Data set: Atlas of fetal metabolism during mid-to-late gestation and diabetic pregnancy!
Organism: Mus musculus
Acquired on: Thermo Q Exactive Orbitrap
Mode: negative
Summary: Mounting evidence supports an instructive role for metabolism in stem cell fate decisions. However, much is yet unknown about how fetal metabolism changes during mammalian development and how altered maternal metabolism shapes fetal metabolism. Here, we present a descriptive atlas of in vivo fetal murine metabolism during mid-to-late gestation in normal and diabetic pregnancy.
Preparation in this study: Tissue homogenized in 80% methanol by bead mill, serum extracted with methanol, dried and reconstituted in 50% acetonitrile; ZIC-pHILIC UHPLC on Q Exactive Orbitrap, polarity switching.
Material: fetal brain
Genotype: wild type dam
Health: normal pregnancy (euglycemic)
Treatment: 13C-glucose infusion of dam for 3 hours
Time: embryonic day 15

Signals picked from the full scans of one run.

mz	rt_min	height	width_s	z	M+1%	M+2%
676.6383	17.14	3.9e4	17	-	-	-
196.9249	17.14	3.6e4	27	-	-	-
115.0153	17.14	3.6e4	24	-	-	-
718.6043	17.14	3.5e4	42	-	-	-
179.9284	17.14	3.3e4	17	-	-	-
577.6883	17.14	3.2e4	24	-	-	-
598.7288	17.14	2.8e4	28	-	-	-
818.5595	17.14	2.5e4	42	-	-	-
614.6384	17.14	2.5e4	24	-	-	-
628.6653	17.14	2.4e4	38	-	-	-
517.7178	17.14	2.4e4	38	-	-	-
714.5944	17.14	2.3e4	21	-	-	-
224.9213	17.14	2.2e4	24	-	-	-
567.6970	17.14	2.2e4	24	-	-	-
220.1461	17.14	2.1e4	56	-	-	-
140.0179	17.14	2.1e4	21	-	-	-
194.9358	17.14	2.0e4	42	-	-	-
106.9924	17.14	1.9e4	35	-	-	-
712.5961	17.14	1.9e4	45	-	-	-
116.9628	17.20	1.9e5	24	-	-	-
596.6666	17.20	9.4e4	49	-	-	-
116.9641	17.20	5.7e4	18	-	-	-
160.8954	17.20	5.5e4	28	-	-	-
116.9677	17.20	5.2e4	24	-	-	-
662.6670	17.20	2.9e4	31	-	-	-
508.7318	17.20	2.8e4	38	-	-	-
734.5771	17.20	2.8e4	35	-	-	-
698.6205	17.20	2.6e4	45	-	-	-
689.6323	17.20	2.5e4	21	-	-	-
758.6223	17.20	2.5e4	34	-	-	-
516.7189	17.20	2.5e4	45	-	-	-
578.6859	17.20	2.4e4	31	-	-	-
150.9458	17.20	2.3e4	38	-	-	-
650.6777	17.20	2.1e4	34	-	-	-
166.0650	17.20	2.1e4	83	-	-	-
222.0200	17.20	2.0e4	24	-	-	-
138.9902	17.20	1.8e4	17	-	-	-
182.9762	17.20	1.4e4	28	-	-	-
161.0019	17.26	9.9e4	41	-	-	-
72.9705	17.26	4.0e4	21	-	-	-
634.6215	17.26	3.7e4	49	-	-	-
682.6462	17.26	2.7e4	41	-	-	-
627.6657	17.26	2.5e4	28	-	-	-
856.5148	17.26	2.2e4	28	-	-	-
116.9758	17.31	5.1e4	28	-	-	-
522.7259	17.31	2.4e4	35	-	-	-
802.5850	17.31	2.2e4	24	-	-	-
548.7439	17.31	1.9e4	21	-	-	-
661.6693	17.31	1.9e4	17	-	-	-
840.5392	17.31	1.5e4	32	-	-	-
820.5579	17.31	1.5e4	31	-	-	-
586.6992	17.37	2.4e4	21	-	-	-
509.7311	17.37	2.3e4	49	-	-	-
566.7171	17.37	2.0e4	18	-	-	-
686.6548	17.37	1.6e4	38	-	-	-
562.7105	17.37	1.5e4	14	-	-	-
740.5855	17.37	1.3e4	17	-	-	-
570.6997	17.43	2.0e4	45	-	-	-
184.9514	17.60	2.1e4	49	-	-	-
116.9458	17.66	5.4e4	28	-	-	-
437.7762	17.66	1.3e4	17	-	-	-
281.2481	17.66	1.2e4	124	-	-	-
182.9802	17.72	2.0e4	87	-	-	-
182.9442	17.72	1.8e4	64	-	-	-
314.8503	17.78	2.9e4	63	-	-	-
370.8042	17.78	2.0e4	31	-	-	-
396.7952	17.78	1.7e4	28	-	-	-
470.7606	17.78	1.6e4	28	-	-	-
514.7086	17.78	1.4e4	21	-	-	-
340.8292	17.84	2.6e4	63	-	-	-
498.7358	17.84	2.3e4	35	-	-	-
380.8218	17.84	2.1e4	49	-	-	-
95.0036	17.84	1.8e4	45	-	-	-
272.8374	17.84	1.8e4	28	-	-	-
392.7740	17.84	1.7e4	28	-	-	-
454.7873	17.84	1.4e4	21	-	-	-
161.9435	17.84	1.4e4	28	-	-	-
117.9534	17.84	1.3e4	45	-	-	-
254.8623	17.90	5.7e4	39	-	-	-
238.8842	17.90	3.0e4	63	-	-	-
376.7988	17.90	2.9e4	39	-	-	-
294.8510	17.90	2.6e4	39	-	-	-
336.8081	17.90	2.4e4	28	-	-	-
184.9349	17.90	2.2e4	39	-	-	-
458.7425	17.90	1.4e4	14	-	-	-
270.8483	17.90	1.4e4	28	-	-	-
354.8183	17.90	1.4e4	21	-	-	-
496.7541	17.90	1.3e4	28	-	-	-
240.8824	17.90	1.2e4	28	-	-	-
182.9380	17.95	7.3e4	32	-	-	-
298.8760	17.95	3.0e4	35	-	-	-
442.7678	17.95	2.1e4	32	-	-	-
103.9976	17.95	1.9e4	318	-	-	-
324.8555	17.95	1.8e4	45	-	-	-
266.8923	17.95	1.6e4	21	-	-	-
482.7614	17.95	1.5e4	42	-	-	-
338.8441	17.95	1.5e4	32	-	-	-
256.8955	17.95	1.5e4	49	-	-	-
365.9660	17.95	1.4e4	35	-	-	-
192.9148	17.95	1.4e4	32	-	-	-
256.8628	17.95	1.4e4	21	-	-	-
190.8908	17.95	1.4e4	38	-	-	-
354.8305	17.95	1.2e4	18	-	-	-
278.8771	18.01	4.9e4	28	-	-	-
360.8245	18.01	3.6e4	32	-	-	-
320.8333	18.01	2.9e4	28	-	-	-
426.7949	18.01	2.0e4	25	-	-	-
280.8751	18.01	1.4e4	25	-	-	-
386.8251	18.01	1.3e4	21	-	-	-
364.8479	18.01	1.3e4	42	-	-	-
270.8927	18.07	5.8e4	43	-	-	-
210.9253	18.07	5.1e4	39	-	-	-
216.9303	18.07	4.3e4	39	-	-	-
222.9100	18.07	3.7e4	25	-	-	-
366.8434	18.07	3.0e4	29	-	-	-
174.9170	18.07	1.6e4	50	-	-	-
408.8068	18.07	1.4e4	17	-	-	-
94.9818	18.07	1.3e4	43	-	-	-
244.9053	18.13	1.3e5	46	-	-	-
344.8508	18.13	3.3e4	46	-	-	-
250.9182	18.13	2.1e4	43	-	-	-
282.9025	18.13	2.1e4	46	-	-	-
240.9212	18.13	1.7e4	46	-	-	-
432.8147	18.13	1.5e4	18	-	-	-
352.8405	18.13	1.5e4	50	-	-	-
327.9844	18.13	1.3e4	50	-	-	-
410.8218	18.13	1.3e4	50	-	-	-
240.8890	18.13	1.3e4	43	-	-	-
196.9312	18.13	1.2e4	36	-	-	-
116.9272	18.19	2.0e5	54	-	-	-
238.8884	18.19	6.1e4	61	-	-	-
143.9143	18.19	3.0e4	18	-	-	-
123.9451	18.19	2.7e4	18	-	-	-
370.8520	18.19	2.5e4	71	-	-	-
178.9022	18.19	1.7e4	141	-	-	-
392.8338	18.19	1.6e4	64	-	-	-
322.8706	18.19	1.5e4	40	-	-	-
105.9345	18.25	2.3e4	21	-	-	-
304.8599	18.25	2.2e4	47	-	-	-
330.8592	18.25	2.0e4	64	-	-	-
117.9273	18.25	2.0e4	54	-	-	-
350.8695	18.25	1.7e4	54	-	-	-
325.1837	18.25	1.5e4	228	-	-	-
182.9378	18.31	5.8e4	18	-	-	-
310.8770	18.31	4.6e4	57	-	-	-
154.9460	18.31	2.6e4	57	-	-	-
328.8779	18.37	2.5e4	242	-	-	-
184.9878	18.43	2.6e4	61	-	-	-
171.9591	18.43	1.5e4	113	-	-	-
300.9161	18.43	1.2e4	148	-	-	-
122.9662	18.49	2.1e5	303	-	-	-
224.9148	18.49	1.6e4	183	-	-	-
78.9576	18.55	1.6e4	297	-	-	-
94.9692	18.55	1.5e4	57	-	-	-
189.9577	18.55	1.5e4	145	-	-	-
140.9768	18.61	8.7e4	303	-	-	-
182.9555	18.61	5.2e4	113	-	-	-
228.9315	18.73	8.7e4	183	-	-	-
166.9562	18.73	7.4e4	303	-	-	-
182.8983	18.73	6.9e4	61	-	-	-
206.9488	18.73	5.9e4	262	-	-	-
184.8933	18.73	2.1e4	78	-	-	-
352.8937	18.73	1.3e4	248	-	-	-
94.9820	18.73	1.3e4	43	-	-	-
188.9383	18.79	1.5e5	299	-	-	-
206.9365	18.79	2.1e4	283	-	-	-
266.9289	18.79	2.0e4	259	-	-	-
183.0281	18.85	8.3e4	35	-	-	-
234.9442	18.85	2.8e4	276	-	-	-
158.9428	18.85	2.3e4	241	-	-	-
118.9502	18.85	1.7e4	290	-	-	-
316.8921	18.85	1.2e4	269	-	-	-
185.0263	18.90	2.7e4	46	-	-	-
312.9014	18.90	1.8e4	286	-	-	-
95.0036	18.90	1.6e4	82	-	-	-
288.8862	18.90	1.5e4	238	-	-	-
336.8674	19.02	3.0e4	276	-	-	-
300.9040	19.02	1.4e4	293	-	-	-
334.8932	19.02	1.3e4	286	-	-	-
248.9270	19.02	1.2e4	210	-	-	-
376.8598	19.20	2.7e4	269	-	-	-
276.9009	19.26	2.0e4	259	-	-	-
296.8817	19.26	1.6e4	280	-	-	-
260.9232	19.26	1.5e4	228	-	-	-
118.0077	19.26	1.3e4	384	-	-	-
134.9842	19.32	6.3e4	280	-	-	-
176.9409	19.43	2.8e4	283	-	-	-
160.9636	19.49	2.6e4	276	-	-	-
234.9320	19.55	2.1e4	296	-	-	-
182.9355	19.61	8.0e4	56	-	-	-
182.9877	19.61	7.0e4	42	-	-	-
184.9855	19.61	1.8e4	28	-	-	-
182.9982	19.67	2.1e4	21	-	-	-
183.0293	19.73	6.9e4	38	-	-	-
184.9513	19.73	1.8e4	91	-	-	-
254.9186	19.79	1.6e5	289	-	-	-
96.9587	19.79	1.4e4	318	-	-	-
194.9514	19.84	1.2e5	279	-	-	-
354.8780	19.84	5.3e4	296	-	-	-
185.0285	19.90	2.3e4	134	-	-	-
